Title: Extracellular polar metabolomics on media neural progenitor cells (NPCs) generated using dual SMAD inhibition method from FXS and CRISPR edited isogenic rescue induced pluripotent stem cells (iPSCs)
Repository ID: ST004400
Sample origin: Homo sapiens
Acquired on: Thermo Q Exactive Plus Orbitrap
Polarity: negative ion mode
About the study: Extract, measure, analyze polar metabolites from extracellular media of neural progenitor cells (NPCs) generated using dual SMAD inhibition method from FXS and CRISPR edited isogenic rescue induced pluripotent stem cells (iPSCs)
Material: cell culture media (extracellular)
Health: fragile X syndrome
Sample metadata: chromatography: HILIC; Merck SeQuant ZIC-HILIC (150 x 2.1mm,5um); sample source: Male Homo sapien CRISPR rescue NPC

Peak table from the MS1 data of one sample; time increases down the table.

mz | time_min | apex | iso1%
102.055 | 5.73 | 3.8e5 | -
499.168 | 5.73 | 2.2e5 | -
204.066 | 5.75 | 2.1e5 | -
227.201 | 5.75 | 1.9e5 | -
147.066 | 5.77 | 6.8e5 | -
124.050 | 5.77 | 6.0e5 | -
149.045 | 5.77 | 5.4e5 | -
130.040 | 5.77 | 5.4e5 | -
110.035 | 5.77 | 5.2e5 | -
135.030 | 5.77 | 2.7e5 | -
150.038 | 5.77 | 1.9e5 | -
134.031 | 5.77 | 1.5e5 | -
277.071 | 5.78 | 1.6e5 | -
134.040 | 5.80 | 3.7e5 | -
207.066 | 5.80 | 2.4e5 | -
267.066 | 5.80 | 2.0e5 | -
149.071 | 5.80 | 1.9e5 | -
167.070 | 5.80 | 8.0e4 | -
293.049 | 5.80 | 1.1e5 | -
150.055 | 5.82 | 4.1e5 | -
109.003 | 5.82 | 3.8e5 | -
126.055 | 5.82 | 3.5e5 | -
163.112 | 5.82 | 3.2e5 | -
165.066 | 5.82 | 3.2e5 | -
137.023 | 5.82 | 2.1e5 | -
111.044 | 5.82 | 1.9e5 | -
170.045 | 5.82 | 1.5e5 | -
223.061 | 5.82 | 1.4e5 | -
222.077 | 5.83 | 1.2e5 | -
246.099 | 5.83 | 9.9e4 | -
235.061 | 5.83 | 9.0e4 | -
166.050 | 5.85 | 5.3e5 | -
181.050 | 5.85 | 3.6e5 | -
180.033 | 5.85 | 1.9e5 | -
96.044 | 5.85 | 1.8e5 | -
207.077 | 5.85 | 1.4e5 | -
133.996 | 5.85 | 1.4e5 | -
192.066 | 5.85 | 1.4e5 | -
161.036 | 5.85 | 1.3e5 | -
308.100 | 5.85 | 1.2e5 | -
